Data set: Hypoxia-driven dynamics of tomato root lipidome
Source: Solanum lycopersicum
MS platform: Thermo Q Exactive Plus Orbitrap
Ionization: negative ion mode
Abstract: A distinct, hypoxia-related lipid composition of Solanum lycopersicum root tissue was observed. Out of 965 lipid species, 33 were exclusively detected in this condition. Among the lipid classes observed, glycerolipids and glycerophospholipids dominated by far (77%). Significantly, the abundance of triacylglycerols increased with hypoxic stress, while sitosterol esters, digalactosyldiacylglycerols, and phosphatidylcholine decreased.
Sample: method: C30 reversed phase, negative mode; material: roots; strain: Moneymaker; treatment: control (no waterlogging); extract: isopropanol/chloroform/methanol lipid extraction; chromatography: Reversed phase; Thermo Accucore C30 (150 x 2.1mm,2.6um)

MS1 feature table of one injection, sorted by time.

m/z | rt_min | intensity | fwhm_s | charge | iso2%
552.079 | 1.57 | 6.7e4 | 10 | 1 | -
121.028 | 1.59 | 5.1e5 | 24 | - | -
146.938 | 1.59 | 1.1e5 | 47 | - | -
228.994 | 1.59 | 7.6e4 | 111 | - | -
249.150 | 1.59 | 7.6e4 | 16 | - | -
147.065 | 1.59 | 6.6e4 | 22 | - | -
190.927 | 1.62 | 2.8e5 | 172 | - | -
160.934 | 1.62 | 1.2e5 | 124 | - | -
146.921 | 1.65 | 5.1e5 | 275 | - | -
474.263 | 1.65 | 3.5e5 | 18 | 1 | -
130.928 | 1.65 | 3.2e5 | 12 | - | -
562.315 | 1.65 | 3.0e5 | 34 | - | -
309.174 | 1.65 | 2.0e5 | 11 | - | -
279.164 | 1.65 | 1.3e5 | 16 | - | -
215.845 | 1.65 | 1.1e5 | 53 | - | -
415.318 | 1.65 | 8.8e4 | 17 | - | -
102.940 | 1.65 | 7.3e4 | 36 | - | -
160.917 | 1.67 | 2.9e5 | 27 | - | -
144.978 | 1.67 | 1.3e5 | 37 | 1 | -
116.968 | 1.67 | 7.2e4 | 40 | - | -
233.154 | 1.71 | 4.1e5 | 31 | 1 | -
291.160 | 1.73 | 1.7e5 | 26 | - | -
267.160 | 1.75 | 7.2e4 | 23 | - | -
112.981 | 1.77 | 7.5e4 | 12 | - | -
144.916 | 1.78 | 1.4e5 | 20 | - | -
113.023 | 1.78 | 1.3e5 | 33 | - | -
145.926 | 1.80 | 2.5e5 | 292 | - | -
102.931 | 1.80 | 1.2e5 | 73 | - | -
115.960 | 1.80 | 1.1e5 | 29 | - | -
144.979 | 1.80 | 1.0e5 | 29 | - | -
130.928 | 1.82 | 2.6e5 | 19 | - | -
115.915 | 1.82 | 1.5e5 | 24 | - | -
144.866 | 1.82 | 1.1e5 | 25 | - | -
112.980 | 1.82 | 9.6e4 | 17 | - | -
129.018 | 1.82 | 6.6e4 | 51 | - | -
190.920 | 1.85 | 3.7e5 | 195 | - | -
187.926 | 1.85 | 1.8e5 | 161 | - | -
295.228 | 1.85 | 9.2e4 | 31 | - | -
421.227 | 1.87 | 4.6e5 | 17 | - | -
144.916 | 1.87 | 1.6e5 | 27 | - | -
383.187 | 1.90 | 1.2e5 | 7 | - | -
134.894 | 1.92 | 3.9e5 | 5 | - | -
422.230 | 1.92 | 1.2e5 | 14 | - | -
115.915 | 1.92 | 1.1e5 | 31 | - | -
293.345 | 1.94 | 9.3e4 | 10 | - | -
115.880 | 1.95 | 1.2e5 | 28 | - | -
112.946 | 1.95 | 7.8e4 | 25 | - | -
277.875 | 1.95 | 6.7e4 | 19 | - | -
293.019 | 1.98 | 1.3e5 | 12 | - | -
191.919 | 2.00 | 1.2e5 | 133 | - | -
143.936 | 2.00 | 7.2e4 | 126 | - | -
304.898 | 2.02 | 2.8e5 | 204 | - | -
305.216 | 2.02 | 2.8e5 | 23 | 1 | -
393.105 | 2.02 | 2.7e5 | 13 | 1 | -
587.366 | 2.02 | 2.4e5 | 9 | 1 | -
200.851 | 2.02 | 2.0e5 | 200 | - | -
293.193 | 2.02 | 1.7e5 | 12 | - | -
287.904 | 2.02 | 1.5e5 | 18 | - | -
442.108 | 2.02 | 1.3e5 | 19 | - | -
293.341 | 2.02 | 1.2e5 | 5 | - | -
438.102 | 2.02 | 1.2e5 | 14 | 1 | -
337.206 | 2.02 | 1.1e5 | 11 | - | -
113.023 | 2.02 | 7.7e4 | 18 | - | -
293.201 | 2.02 | 6.9e4 | 13 | - | -
293.014 | 2.04 | 1.1e5 | 9 | - | -
129.935 | 2.04 | 8.7e4 | 14 | - | -
552.080 | 2.04 | 6.7e4 | 14 | - | -
134.894 | 2.05 | 3.3e5 | 7 | - | -
117.918 | 2.07 | 4.5e5 | 4 | - | -
526.315 | 2.07 | 1.4e5 | 32 | - | -
144.867 | 2.10 | 8.7e4 | 9 | - | -
566.337 | 2.10 | 8.6e4 | 35 | - | -
114.933 | 2.11 | 4.3e5 | 27 | - | -
146.930 | 2.11 | 1.6e5 | 176 | - | -
250.145 | 2.12 | 1.6e5 | 27 | 1 | -
193.931 | 2.14 | 6.7e4 | 57 | - | -
163.896 | 2.15 | 1.9e5 | 98 | - | -
438.263 | 2.15 | 1.9e5 | 24 | - | -
165.894 | 2.15 | 6.5e4 | 28 | - | -
342.855 | 2.17 | 1.7e5 | 208 | - | -
101.932 | 2.20 | 3.7e5 | 14 | - | -
194.929 | 2.20 | 1.2e5 | 202 | - | -
171.931 | 2.20 | 6.5e4 | 76 | - | -
571.289 | 2.22 | 1.8e5 | 21 | 1 | -
100.925 | 2.27 | 5.5e5 | 21 | - | -
131.914 | 2.27 | 4.9e5 | 17 | - | -
117.918 | 2.27 | 4.5e5 | 25 | - | -
144.917 | 2.27 | 1.2e5 | 31 | - | -
115.915 | 2.27 | 1.0e5 | 17 | - | -
144.978 | 2.27 | 1.0e5 | 10 | - | -
116.924 | 2.27 | 7.1e4 | 4 | - | -
129.935 | 2.28 | 7.6e4 | 29 | - | -
144.980 | 2.31 | 9.1e4 | 4 | - | -
206.972 | 2.34 | 9.6e4 | 176 | - | -
193.931 | 2.34 | 6.6e4 | 12 | - | -
176.912 | 2.35 | 8.0e4 | 3 | - | -
146.938 | 2.35 | 7.3e4 | 8 | - | -
116.923 | 2.37 | 7.3e4 | 5 | - | -
146.922 | 2.40 | 2.1e5 | 33 | - | -
131.914 | 2.42 | 5.0e5 | 4 | - | -
